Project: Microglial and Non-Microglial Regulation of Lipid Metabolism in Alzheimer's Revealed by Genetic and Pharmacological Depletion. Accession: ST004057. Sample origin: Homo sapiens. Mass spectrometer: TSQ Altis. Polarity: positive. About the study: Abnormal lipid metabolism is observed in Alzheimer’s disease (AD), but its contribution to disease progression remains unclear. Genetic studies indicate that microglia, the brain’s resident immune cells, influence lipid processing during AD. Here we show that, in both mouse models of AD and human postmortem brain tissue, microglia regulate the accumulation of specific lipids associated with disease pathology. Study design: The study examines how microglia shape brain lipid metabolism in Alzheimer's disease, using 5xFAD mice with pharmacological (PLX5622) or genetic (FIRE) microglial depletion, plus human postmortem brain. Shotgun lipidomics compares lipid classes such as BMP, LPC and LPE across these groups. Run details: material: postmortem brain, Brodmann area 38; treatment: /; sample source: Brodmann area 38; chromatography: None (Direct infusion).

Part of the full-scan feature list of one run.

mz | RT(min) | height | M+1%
744.2 | 0.82 | 2.6e5 | -
980.1 | 0.82 | 2.5e5 | -
627.0 | 0.82 | 2.4e5 | -
779.8 | 0.83 | 1.9e6 | -
925.2 | 0.83 | 3.3e5 | 66
957.8 | 0.83 | 3.2e5 | -
722.0 | 0.83 | 3.1e5 | -
853.7 | 0.83 | 3.0e5 | -
525.2 | 0.83 | 3.0e5 | -
878.8 | 0.83 | 2.6e5 | -
893.8 | 0.83 | 2.5e5 | -
678.1 | 0.83 | 2.4e5 | -
985.6 | 0.83 | 2.4e5 | -
748.8 | 0.85 | 4.1e5 | -
937.7 | 0.85 | 3.1e5 | -
602.9 | 0.85 | 3.0e5 | -
886.3 | 0.85 | 2.4e5 | -
684.5 | 0.87 | 5.4e5 | -
827.8 | 0.87 | 5.0e5 | -
674.8 | 0.87 | 2.9e5 | -
986.2 | 0.87 | 2.7e5 | -
639.1 | 0.89 | 4.8e5 | -
858.3 | 0.89 | 4.8e5 | -
860.7 | 0.89 | 3.8e5 | -
503.2 | 0.89 | 3.0e5 | -
665.3 | 0.90 | 4.7e5 | -
895.6 | 0.90 | 3.8e5 | -
897.2 | 0.90 | 3.3e5 | -
715.6 | 0.90 | 2.9e5 | -
870.4 | 0.90 | 2.6e5 | -
623.0 | 0.90 | 2.5e5 | -
852.6 | 0.92 | 4.5e5 | -
899.7 | 0.92 | 3.2e5 | -
966.4 | 0.92 | 3.2e5 | -
841.7 | 0.92 | 3.1e5 | -
836.9 | 0.92 | 3.1e5 | -
871.0 | 0.92 | 2.9e5 | -
878.1 | 0.92 | 2.6e5 | -
686.0 | 0.92 | 2.5e5 | -
725.2 | 0.94 | 5.9e5 | 66
915.7 | 0.94 | 5.2e5 | 69
777.9 | 0.94 | 4.4e5 | -
806.3 | 0.94 | 3.7e5 | -
748.0 | 0.94 | 3.5e5 | -
842.7 | 0.94 | 3.2e5 | -
568.2 | 0.94 | 3.1e5 | -
675.2 | 0.94 | 3.0e5 | -
728.4 | 0.94 | 2.9e5 | -
903.9 | 0.94 | 2.8e5 | -
986.7 | 0.94 | 2.7e5 | -
732.0 | 0.94 | 2.7e5 | -
655.6 | 0.94 | 2.6e5 | -
729.7 | 0.94 | 2.6e5 | -
926.8 | 0.94 | 2.5e5 | -
966.9 | 0.94 | 2.5e5 | -
939.7 | 0.94 | 2.5e5 | -
659.6 | 0.95 | 5.0e5 | -
867.7 | 0.95 | 3.2e5 | -
839.6 | 0.95 | 3.1e5 | -
729.9 | 0.95 | 3.1e5 | -
658.9 | 0.95 | 3.1e5 | -
575.5 | 0.95 | 2.9e5 | -
955.8 | 0.95 | 2.8e5 | 84
999.4 | 0.95 | 2.7e5 | -
911.3 | 0.95 | 2.6e5 | -
990.4 | 0.95 | 2.5e5 | 85
846.1 | 0.95 | 2.4e5 | -
713.6 | 0.97 | 8.1e5 | -
708.5 | 0.97 | 5.2e5 | -
874.6 | 0.97 | 2.8e5 | -
847.1 | 0.97 | 2.7e5 | -
889.8 | 0.97 | 2.7e5 | -
744.6 | 0.97 | 2.5e5 | -
973.7 | 0.97 | 2.5e5 | -
864.3 | 0.97 | 2.5e5 | -
614.2 | 0.97 | 2.4e5 | -
854.7 | 0.99 | 6.5e5 | 44
732.6 | 0.99 | 6.3e5 | -
733.4 | 0.99 | 5.5e5 | -
843.6 | 0.99 | 3.0e5 | -
600.9 | 0.99 | 2.7e5 | -
987.8 | 0.99 | 2.6e5 | -
904.3 | 0.99 | 2.6e5 | -
892.5 | 0.99 | 2.5e5 | -
688.9 | 0.99 | 2.4e5 | -
868.3 | 0.99 | 2.4e5 | -
968.2 | 0.99 | 2.4e5 | -
772.1 | 1.00 | 3.6e5 | -
945.1 | 1.00 | 3.4e5 | -
896.3 | 1.00 | 3.0e5 | -
837.5 | 1.00 | 2.9e5 | -
661.8 | 1.00 | 2.8e5 | -
674.4 | 1.00 | 2.8e5 | -
866.6 | 1.00 | 2.6e5 | -
852.0 | 1.00 | 2.5e5 | -
992.3 | 1.00 | 2.5e5 | 79
885.2 | 1.00 | 2.5e5 | -
959.7 | 1.00 | 2.5e5 | 90
731.3 | 5.02 | 6.7e5 | -
921.5 | 5.02 | 3.6e5 | -
670.9 | 5.02 | 3.2e5 | 46
920.7 | 5.02 | 3.2e5 | -
727.9 | 5.02 | 2.5e5 | -
706.0 | 5.04 | 4.3e5 | -
705.4 | 5.04 | 3.3e5 | -
920.1 | 5.04 | 2.8e5 | -
908.2 | 5.04 | 2.5e5 | -
824.2 | 5.04 | 2.5e5 | -
631.0 | 5.05 | 3.5e5 | -
719.2 | 5.05 | 2.8e5 | -
652.6 | 5.05 | 2.4e5 | -
645.1 | 5.06 | 2.9e5 | -
842.8 | 5.06 | 2.7e5 | -
811.0 | 5.08 | 3.3e5 | -
922.5 | 5.08 | 3.2e5 | -
609.2 | 5.08 | 3.0e5 | -
921.8 | 5.08 | 3.0e5 | -
867.2 | 5.08 | 2.7e5 | -
700.2 | 5.09 | 4.1e5 | -
863.7 | 5.09 | 3.9e5 | -
864.7 | 5.09 | 3.8e5 | -
865.7 | 5.09 | 3.8e5 | -
978.8 | 5.09 | 3.6e5 | 84
718.4 | 5.09 | 2.5e5 | -
661.4 | 5.09 | 2.5e5 | -
941.5 | 5.10 | 2.9e5 | -
665.1 | 5.10 | 2.8e5 | -
730.9 | 5.10 | 2.5e5 | -
932.3 | 5.12 | 2.6e5 | -
855.8 | 5.13 | 2.7e5 | -
778.3 | 5.14 | 3.6e5 | -
678.5 | 5.14 | 3.4e5 | -
904.4 | 5.14 | 2.8e5 | -
763.8 | 5.16 | 6.7e5 | -
652.4 | 5.16 | 6.2e5 | -
669.1 | 5.16 | 3.7e5 | -
691.7 | 5.16 | 3.2e5 | -
730.2 | 5.16 | 3.0e5 | -
824.2 | 5.16 | 2.9e5 | -
963.7 | 5.16 | 2.5e5 | -
914.3 | 5.16 | 2.4e5 | -
653.5 | 5.17 | 4.8e5 | 41
658.1 | 5.17 | 4.2e5 | -
805.7 | 5.17 | 4.1e5 | -
711.1 | 5.17 | 3.4e5 | -
861.0 | 5.17 | 2.7e5 | -
647.6 | 5.17 | 2.6e5 | -
857.5 | 5.17 | 2.6e5 | -
728.8 | 5.18 | 2.5e5 | -
630.5 | 5.20 | 4.0e5 | -
913.6 | 5.20 | 3.9e5 | -
862.7 | 5.20 | 2.9e5 | -
715.9 | 5.20 | 2.8e5 | -
997.7 | 5.20 | 2.7e5 | -
935.1 | 5.20 | 2.7e5 | -
744.1 | 5.20 | 2.5e5 | -
664.6 | 5.20 | 2.4e5 | -
614.0 | 5.20 | 2.4e5 | -
908.7 | 5.20 | 2.4e5 | -
859.3 | 5.21 | 3.8e5 | 71
702.3 | 5.21 | 3.3e5 | -
603.0 | 5.21 | 3.1e5 | -
701.7 | 5.21 | 2.9e5 | -
641.6 | 5.21 | 2.6e5 | -
721.7 | 5.21 | 2.5e5 | -
905.8 | 5.21 | 2.4e5 | -
606.5 | 5.22 | 3.4e5 | -
632.3 | 5.22 | 3.2e5 | 62
949.8 | 5.22 | 3.2e5 | -
944.1 | 5.22 | 2.7e5 | -
934.5 | 5.22 | 2.5e5 | -
964.0 | 5.24 | 3.6e5 | 79
750.2 | 5.24 | 3.6e5 | -
806.3 | 5.24 | 3.6e5 | -
705.0 | 5.24 | 2.8e5 | -
995.3 | 5.24 | 2.4e5 | -
956.5 | 5.24 | 2.4e5 | 88
746.7 | 5.25 | 4.4e5 | -
894.9 | 5.25 | 4.1e5 | 79
848.2 | 5.25 | 3.4e5 | -
601.2 | 5.25 | 2.9e5 | -
778.9 | 5.25 | 2.8e5 | -
876.8 | 5.25 | 2.6e5 | -
937.9 | 5.25 | 2.5e5 | -
893.9 | 5.25 | 2.4e5 | -
631.7 | 5.26 | 3.7e5 | -
714.1 | 5.26 | 3.6e5 | 57
615.3 | 5.26 | 2.7e5 | -
838.5 | 5.26 | 2.6e5 | -
924.7 | 5.26 | 2.5e5 | -
871.3 | 5.26 | 2.4e5 | -
722.7 | 5.28 | 4.0e5 | -
613.6 | 5.28 | 2.9e5 | -
989.7 | 5.28 | 2.8e5 | -
929.0 | 5.28 | 2.8e5 | -
824.6 | 5.29 | 5.6e5 | -
825.5 | 5.29 | 5.1e5 | -
730.5 | 5.29 | 3.8e5 | -
731.7 | 5.29 | 3.1e5 | -
904.1 | 5.29 | 2.5e5 | -
